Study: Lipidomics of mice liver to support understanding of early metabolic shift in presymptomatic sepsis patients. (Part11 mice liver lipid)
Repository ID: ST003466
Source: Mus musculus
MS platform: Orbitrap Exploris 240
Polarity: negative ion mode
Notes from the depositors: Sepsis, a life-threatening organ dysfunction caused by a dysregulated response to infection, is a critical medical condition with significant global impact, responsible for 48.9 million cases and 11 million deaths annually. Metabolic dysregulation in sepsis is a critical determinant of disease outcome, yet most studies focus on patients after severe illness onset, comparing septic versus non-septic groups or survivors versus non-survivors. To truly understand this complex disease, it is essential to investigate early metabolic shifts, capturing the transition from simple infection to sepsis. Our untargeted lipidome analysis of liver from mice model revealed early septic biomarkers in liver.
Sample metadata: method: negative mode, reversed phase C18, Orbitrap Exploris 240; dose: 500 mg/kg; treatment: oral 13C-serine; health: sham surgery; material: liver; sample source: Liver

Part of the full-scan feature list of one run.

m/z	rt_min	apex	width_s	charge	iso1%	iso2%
732.103	5.16	1.1e5	3	-	-	-
229.874	5.16	1.1e5	9	-	-	-
737.062	5.16	1.1e5	3	-	-	-
712.059	5.16	9.1e4	5	1	72	-
881.518	5.17	4.0e5	5	1	56	17
695.995	5.17	2.1e5	6	-	-	-
671.099	5.17	1.3e5	5	1	63	61
409.311	5.17	1.1e5	5	1	32	-
502.138	5.17	8.9e4	21	-	-	-
769.502	5.18	4.0e5	6	1	54	-
977.172	5.18	8.9e4	5	1	71	68
840.008	5.24	1.6e5	4	-	-	-
838.014	5.24	1.4e5	6	-	-	-
217.865	5.24	1.3e5	9	-	-	-
229.921	5.24	1.1e5	9	-	-	-
218.817	5.24	8.8e4	5	-	-	-
755.114	5.25	3.1e5	5	1	63	40
829.115	5.25	2.8e5	4	1	68	-
343.994	5.26	1.2e5	47	-	-	-
831.113	5.27	6.5e5	7	1	69	77
201.071	5.27	2.6e5	5	-	-	-
892.532	5.27	2.2e5	5	1	65	-
203.074	5.27	2.1e5	6	-	-	-
681.421	5.27	1.8e5	5	-	-	-
226.966	5.27	1.1e5	53	-	-	-
560.817	5.27	9.5e4	8	-	-	-
790.145	5.28	6.3e5	5	1	80	30
203.087	5.28	4.3e5	6	-	-	-
815.140	5.28	3.3e5	5	-	-	-
909.089	5.28	2.1e5	5	-	-	-
928.013	5.28	1.8e5	3	-	-	-
843.026	5.28	1.7e5	5	1	75	-
892.081	5.28	1.7e5	6	1	76	84
930.011	5.28	1.6e5	5	-	-	-
901.036	5.28	1.5e5	5	-	-	-
800.141	5.28	1.4e5	18	1	81	-
895.080	5.28	1.3e5	6	-	-	-
954.500	5.28	1.3e5	6	-	-	-
828.153	5.28	1.2e5	5	1	67	-
928.094	5.28	9.6e4	5	-	-	-
377.272	5.28	9.3e4	7	-	-	-
300.902	5.28	8.9e4	55	-	-	-
802.121	5.29	5.9e5	7	1	76	75
833.035	5.29	4.9e5	5	1	69	95
816.141	5.29	2.8e5	6	1	66	-
632.492	5.29	2.3e5	5	-	-	-
893.007	5.29	2.0e5	4	1	73	-
903.117	5.29	1.9e5	6	1	58	-
841.029	5.29	1.8e5	4	-	-	-
891.007	5.29	1.4e5	5	-	-	-
225.897	5.29	1.4e5	7	-	-	-
911.087	5.29	1.3e5	6	-	-	-
227.496	5.29	9.7e4	6	-	-	-
888.062	5.30	6.8e5	5	1	88	73
653.087	5.30	2.0e5	6	-	-	-
876.037	5.30	1.6e5	5	-	-	-
902.036	5.30	1.6e5	6	-	-	-
654.088	5.30	1.4e5	4	-	-	-
872.081	5.30	1.4e5	4	1	80	-
588.466	5.30	1.3e5	4	-	-	-
902.114	5.30	1.1e5	5	-	-	-
910.089	5.31	1.3e5	7	-	-	-
729.177	5.31	1.1e5	8	-	-	-
845.025	5.31	9.0e4	7	-	-	-
771.518	5.33	5.8e5	6	1	50	-
257.819	5.33	1.4e5	47	-	-	-
829.482	5.33	1.2e5	4	-	-	-
799.140	5.35	1.9e5	19	-	-	-
828.479	5.35	1.1e5	6	-	-	-
898.559	5.36	3.1e5	7	1	56	20
916.531	5.36	1.3e5	7	1	69	-
832.099	5.40	5.6e5	5	-	-	-
814.040	5.40	4.9e5	4	1	63	46
826.067	5.40	4.3e5	5	1	46	19
834.097	5.40	4.1e5	5	1	56	28
812.041	5.40	3.8e5	5	1	56	-
803.104	5.40	2.7e5	6	1	81	66
1028.048	5.40	1.5e5	5	1	85	107
1020.018	5.40	1.4e5	5	1	49	48
842.127	5.40	1.1e5	5	1	77	69
1018.020	5.40	1.0e5	4	1	78	-
847.075	5.40	1.0e5	5	1	40	-
785.180	5.41	3.3e5	6	1	69	55
1007.148	5.41	3.2e5	7	1	83	-
929.132	5.41	3.2e5	5	1	71	109
956.151	5.41	2.7e5	5	1	80	68
827.227	5.41	1.0e5	6	1	78	53
760.492	5.41	9.9e4	6	-	-	-
881.162	5.41	9.6e4	6	1	52	43
1009.126	5.42	4.7e5	6	1	85	76
863.157	5.42	1.5e5	5	1	74	44
734.476	5.51	9.4e4	6	1	36	-
915.477	5.51	9.3e4	7	1	67	47
925.505	5.52	4.5e5	6	1	57	20
1055.462	5.52	2.1e5	4	1	50	23
993.493	5.52	1.8e5	5	1	47	-
928.014	5.52	1.1e5	5	1	91	100
973.488	5.52	9.4e4	7	1	54	-
834.035	5.52	9.3e4	6	-	-	-
876.038	5.52	9.2e4	6	1	81	-
955.486	5.52	8.7e4	6	1	39	-
806.135	5.53	6.6e5	5	1	66	49
868.003	5.53	6.4e5	5	1	64	-
888.061	5.53	5.7e5	4	1	71	66
987.476	5.53	2.7e5	6	1	54	26
798.529	5.53	2.0e5	7	1	44	17
892.084	5.53	1.1e5	5	1	80	76
903.115	5.53	1.1e5	5	1	66	50
352.854	5.53	9.8e4	5	-	-	-
1123.447	5.53	9.3e4	6	1	68	-
902.114	5.53	9.3e4	3	-	-	-
891.011	5.53	9.3e4	3	1	54	82
895.086	5.53	9.3e4	6	1	53	-
789.144	5.54	2.2e5	5	1	69	62
802.121	5.54	1.5e5	5	1	64	-
909.089	5.54	1.4e5	5	1	75	48
815.137	5.54	1.3e5	5	-	-	-
901.038	5.54	1.1e5	4	1	67	61
811.128	5.54	8.7e4	6	1	67	51
837.032	5.54	8.6e4	4	-	-	-
831.112	5.55	1.9e5	6	-	-	-
832.113	5.55	1.7e5	6	-	-	-
833.035	5.55	1.5e5	5	-	-	-
835.033	5.55	1.1e5	5	-	-	-
865.104	5.55	9.1e4	5	-	-	-
736.492	5.61	1.6e5	7	1	58	19
1030.048	5.64	2.1e5	6	1	72	48
1029.049	5.64	1.8e5	6	-	-	-
1020.019	5.64	9.1e4	9	1	68	80
1007.148	5.67	4.8e5	6	1	92	-
956.152	5.67	3.0e5	6	1	95	79
931.130	5.67	2.8e5	7	1	61	-
942.547	5.67	2.8e5	7	1	60	24
930.132	5.67	2.4e5	6	-	-	-
929.132	5.67	2.4e5	7	-	-	-
1055.130	5.67	1.3e5	5	1	92	69
755.133	5.67	1.1e5	7	1	51	35
1039.079	5.67	1.1e5	5	-	-	-
1072.506	5.67	1.0e5	6	1	53	-
864.531	5.67	9.9e4	7	1	68	51
1010.535	5.67	9.7e4	8	1	55	-
1028.049	5.68	2.1e5	7	-	-	-
1038.078	5.68	1.1e5	6	-	-	-
219.845	5.69	4.8e5	47	-	-	-
229.874	5.69	1.0e5	38	-	-	-
492.109	5.69	8.9e4	36	-	-	-
951.521	5.70	2.4e5	6	1	48	-
1004.519	5.70	1.3e5	9	1	71	41
901.506	5.70	9.5e4	6	1	54	-
782.497	5.71	6.1e5	7	1	65	36
828.479	5.71	2.4e5	6	1	51	21
207.976	5.71	1.5e5	54	-	-	-
890.450	5.71	1.4e5	6	1	68	-
1013.491	5.71	1.3e5	7	1	49	-
565.281	5.71	9.6e4	12	-	-	-
743.139	5.72	6.9e5	5	1	62	50
299.002	5.72	4.7e5	48	-	-	-
789.144	5.72	2.8e5	4	1	73	65
779.115	5.72	2.0e5	5	1	68	79
607.328	5.72	1.7e5	11	1	38	-
228.960	5.72	1.6e5	17	-	-	-
958.435	5.72	9.2e4	5	1	69	-
806.136	5.72	8.8e4	3	1	76	62
857.131	5.73	4.1e5	5	1	72	-
860.106	5.73	2.6e5	6	-	-	-
817.157	5.73	1.9e5	6	-	-	-
801.119	5.73	1.5e5	6	-	-	-
254.957	5.73	1.5e5	40	-	-	-
892.531	5.73	1.4e5	7	1	61	22
862.104	5.73	1.3e5	6	-	-	-
810.508	5.73	9.2e4	6	1	68	-
494.106	5.73	9.0e4	16	1	35	-
848.039	5.74	2.1e5	5	1	68	76
838.011	5.74	1.9e5	7	1	77	-
818.159	5.74	1.8e5	5	1	80	41
802.121	5.74	1.4e5	5	-	-	-
655.068	5.74	1.0e5	5	1	57	44
880.032	5.74	9.4e4	5	-	-	-
774.529	5.75	6.8e5	7	1	49	16
863.163	5.75	3.9e5	5	1	58	72
840.008	5.75	2.2e5	6	1	56	49
979.130	5.75	2.0e5	5	1	80	80
747.116	5.75	1.4e5	5	1	35	-
502.137	5.75	1.1e5	36	-	-	-
853.135	5.75	1.1e5	5	1	76	85
919.074	5.75	1.0e5	5	1	70	56
727.107	5.76	9.5e4	5	1	71	44
848.544	5.79	5.0e5	7	1	57	-
952.138	5.80	1.4e5	15	-	-	-
1055.130	5.80	9.2e4	7	-	-	-
1007.148	5.81	4.6e5	9	1	93	-
931.131	5.81	4.1e5	7	1	64	55
929.132	5.81	3.7e5	7	-	-	-
956.151	5.81	3.2e5	7	1	84	82
935.124	5.81	1.6e5	7	1	49	44
953.135	5.81	1.4e5	16	-	-	-
983.051	5.81	9.4e4	7	1	84	83
1028.049	5.82	6.0e5	6	1	80	105
205.840	5.82	3.2e5	13	-	-	-
207.837	5.82	2.8e5	67	-	-	-
1018.021	5.82	2.6e5	5	1	87	-
235.926	5.82	2.5e5	3	-	-	-
215.868	5.82	2.4e5	15	-	-	-
249.978	5.82	2.4e5	3	-	-	-
1038.078	5.82	2.2e5	5	1	89	74
217.866	5.82	1.9e5	8	-	-	-
229.920	5.82	1.7e5	5	-	-	-
231.917	5.82	1.1e5	18	-	-	-
209.834	5.82	1.1e5	30	-	-	-
352.854	5.82	1.0e5	5	-	-	-
803.105	5.83	6.1e5	7	-	-	-
804.106	5.83	5.0e5	7	1	81	49
1020.018	5.83	3.6e5	5	1	70	53
849.112	5.83	1.1e5	7	-	-	-
850.112	5.83	9.5e4	6	1	82	51
930.133	5.84	3.3e5	7	-	-	-
733.549	5.84	1.1e5	7	1	49	-
780.042	5.87	3.7e5	6	1	59	41
778.044	5.87	3.3e5	6	1	58	-
788.073	5.87	2.2e5	6	1	52	75
770.013	5.87	1.3e5	6	1	65	53
741.153	5.87	1.2e5	6	1	60	-
873.159	5.94	3.1e5	11	-	-	-
836.545	5.94	2.7e5	7	1	63	23
939.161	5.94	1.8e5	6	1	84	82
927.093	5.94	8.8e4	6	1	59	-
909.088	5.95	2.3e5	5	1	74	69
905.113	5.95	2.0e5	7	1	68	55
815.140	5.95	1.8e5	5	1	73	-
671.099	5.95	8.8e4	6	1	57	-
831.112	5.96	4.7e5	6	1	65	67
888.061	5.96	2.9e5	7	1	66	67
930.501	5.96	2.9e5	15	1	62	18
998.488	5.96	2.3e5	6	-	-	-
790.515	5.96	1.8e5	12	1	47	46
852.505	5.96	1.7e5	5	1	36	-
835.032	5.96	1.3e5	3	1	35	-
928.014	5.96	9.7e4	6	1	84	94
1004.508	5.96	9.6e4	5	-	-	-
858.502	5.96	9.3e4	9	-	-	-
308.907	5.96	9.1e4	9	-	-	-
868.531	5.97	5.8e5	14	1	48	15
802.121	5.97	2.7e5	7	-	-	-
936.517	5.97	1.7e5	9	1	67	-
903.116	5.97	1.4e5	5	1	68	-
893.006	5.97	1.1e5	7	-	-	-
1489.280	5.97	1.1e5	7	-	-	-
891.009	5.97	8.8e4	5	1	85	-
341.049	6.01	4.1e5	76	-	-	-
261.892	6.01	1.1e5	49	-	-	-
221.842	6.02	3.1e5	46	-	-	-
239.949	6.02	1.2e5	4	-	-	-
221.025	6.04	5.9e5	40	-	-	-
252.996	6.04	1.9e5	12	-	-	-
306.937	6.04	1.2e5	33	-	-	-
1069.098	6.04	8.8e4	4	-	-	-
346.018	6.05	3.1e5	12	-	-	-
204.974	6.05	2.0e5	45	-	-	-
953.123	6.05	1.9e5	9	1	92	72
916.465	6.05	1.6e5	5	1	66	-
984.453	6.05	9.1e4	4	1	94	-
817.152	6.06	4.9e5	5	-	-	-
818.152	6.06	4.3e5	4	1	75	29
856.040	6.06	3.5e5	5	1	58	58
864.070	6.06	3.4e5	5	1	63	88
854.042	6.06	3.1e5	5	-	-	-
854.495	6.06	2.8e5	7	-	-	-
271.007	6.06	1.4e5	8	-	-	-
918.547	6.07	5.4e5	7	1	46	21
855.043	6.07	2.9e5	4	-	-	-
980.518	6.07	2.6e5	7	1	66	-
829.115	6.07	1.5e5	3	-	-	-
1038.474	6.07	1.1e5	3	-	-	-
768.189	6.07	9.8e4	3	-	-	-
829.566	6.07	8.9e4	3	-	-	-
1048.505	6.08	1.6e5	5	-	-	-
595.121	6.09	3.1e5	6	-	-	-
1019.086	6.09	2.8e5	2	-	-	-
855.497	6.09	1.6e5	7	-	-	-
986.535	6.09	1.5e5	7	-	-	-
982.079	6.09	1.5e5	3	-	-	-
685.171	6.09	1.3e5	4	-	-	-
567.087	6.10	1.9e5	3	-	-	-
1027.117	6.10	1.9e5	3	-	-	-
1026.115	6.10	1.6e5	3	-	-	-
920.184	6.11	3.0e5	10	-	-	-
203.074	6.11	2.5e5	8	-	-	-
921.180	6.13	6.2e5	10	1	63	-
991.189	6.13	3.8e5	10	1	88	-
990.206	6.13	3.5e5	8	-	-	-
902.215	6.13	3.1e5	6	-	-	-
923.105	6.13	2.9e5	7	-	-	-
826.551	6.13	2.5e5	7	-	-	-
804.480	6.13	2.2e5	7	-	-	-
963.192	6.13	2.0e5	8	1	93	86
914.133	6.13	1.9e5	8	-	-	-
899.203	6.13	1.5e5	6	-	-	-
1015.166	6.14	3.6e5	10	1	78	65
989.209	6.14	3.0e5	8	-	-	-
201.071	6.14	2.8e5	8	-	-	-
860.539	6.14	2.1e5	7	-	-	-
975.099	6.14	1.9e5	4	-	-	-
1028.114	6.14	1.8e5	7	-	-	-
868.242	6.14	1.7e5	6	-	-	-
805.102	6.14	1.7e5	5	-	-	-
203.087	6.15	6.7e5	8	-	-	-
940.159	6.15	4.5e5	6	1	78	42
911.194	6.15	3.8e5	7	1	55	66
570.846	6.15	3.3e5	11	-	-	-
921.106	6.15	2.5e5	8	1	90	-
994.185	6.15	1.7e5	8	-	-	-
339.200	6.15	1.6e5	36	-	-	-
857.204	6.15	1.4e5	6	-	-	-
745.503	6.16	6.0e5	7	1	45	-
914.189	6.16	2.9e5	5	1	51	-
931.133	6.16	2.9e5	7	-	-	-
923.178	6.16	2.6e5	9	-	-	-
803.105	6.16	2.3e5	6	-	-	-
1001.157	6.16	1.8e5	10	-	-	-
960.142	6.17	4.7e5	9	1	51	71
932.134	6.17	3.1e5	7	-	-	-
981.077	6.17	2.8e5	11	-	-	-
907.210	6.17	1.8e5	5	-	-	-
929.132	6.17	1.7e5	3	-	-	-
1026.115	6.17	1.7e5	6	-	-	-
1007.149	6.17	1.7e5	6	-	-	-
939.160	6.18	4.2e5	6	-	-	-
919.183	6.18	3.8e5	10	-	-	-
859.534	6.18	3.6e5	6	-	-	-
1016.085	6.19	3.4e5	10	1	74	81
434.872	6.19	2.4e5	15	-	-	-
995.047	6.19	2.4e5	6	-	-	-
897.152	6.19	1.9e5	7	-	-	-
1020.082	6.19	1.2e5	4	-	-	-
996.044	6.20	3.0e5	6	1	48	-
992.049	6.20	2.7e5	5	1	65	-
294.885	6.20	1.8e5	7	-	-	-
983.079	6.20	1.4e5	5	-	-	-
994.047	6.22	3.5e5	12	-	-	-
979.078	6.22	2.5e5	12	1	85	-
1004.092	6.22	8.7e4	3	-	-	-
205.840	6.23	1.2e5	3	-	-	-
742.155	6.25	4.4e5	7	-	-	-
769.148	6.25	3.5e5	5	1	61	-
851.121	6.27	1.8e5	8	1	83	-
278.908	6.27	1.1e5	4	-	-	-
773.144	6.28	4.6e5	6	-	-	-
744.153	6.28	2.5e5	8	1	47	-
769.189	6.28	2.2e5	7	-	-	-
232.915	6.28	9.9e4	6	-	-	-
813.033	6.29	5.1e5	6	1	41	20
201.071	6.29	3.1e5	6	-	-	-
743.155	6.29	2.8e5	8	-	-	-
766.095	6.29	1.9e5	6	-	-	-
808.513	6.29	1.4e5	8	-	-	-
321.904	6.29	1.3e5	12	-	-	-
815.150	6.29	1.1e5	6	-	-	-
567.087	6.29	1.1e5	6	-	-	-
849.122	6.30	3.9e5	7	-	-	-
1368.350	6.30	3.7e5	4	1	78	60
203.074	6.30	2.8e5	6	-	-	-
813.193	6.30	2.7e5	6	1	76	79
831.044	6.30	2.4e5	6	1	63	63
1367.350	6.30	2.3e5	5	-	-	-
1092.492	6.30	2.0e5	7	1	59	-
641.126	6.30	2.0e5	5	-	-	-
816.070	6.30	1.9e5	6	-	-	-
768.094	6.30	1.1e5	6	-	-	-
850.123	6.31	3.4e5	6	-	-	-
774.144	6.31	2.7e5	5	1	66	-
773.068	6.31	2.7e5	6	1	77	82
768.188	6.31	2.6e5	7	-	-	-
781.067	6.31	1.4e5	5	-	-	-
946.495	6.31	1.4e5	6	-	-	-
856.056	6.31	1.4e5	5	1	86	-
956.517	6.32	5.6e5	8	1	68	21
748.492	6.32	3.7e5	6	1	40	-
639.127	6.32	3.2e5	6	-	-	-
843.151	6.32	2.5e5	6	1	56	-
640.128	6.32	2.5e5	6	-	-	-
953.052	6.32	2.4e5	7	-	-	-
884.519	6.32	2.3e5	7	-	-	-
964.078	6.32	2.2e5	5	-	-	-
868.048	6.32	1.9e5	5	-	-	-
843.549	6.32	1.7e5	5	-	-	-
944.021	6.32	1.6e5	5	-	-	-
806.041	6.32	1.4e5	6	-	-	-
767.095	6.32	1.4e5	6	-	-	-
770.189	6.32	1.4e5	5	-	-	-
1030.522	6.32	1.4e5	6	-	-	-
225.897	6.32	1.3e5	6	-	-	-
910.521	6.32	1.3e5	6	-	-	-
962.477	6.32	9.0e4	4	-	-	-
962.533	6.33	4.5e5	7	1	42	-
1024.504	6.33	3.9e5	6	1	68	24
1009.126	6.33	3.4e5	6	1	78	-
816.531	6.33	3.2e5	7	1	60	64
853.134	6.33	3.0e5	6	1	76	82
1086.475	6.33	1.8e5	4	-	-	-
870.046	6.33	1.7e5	7	-	-	-
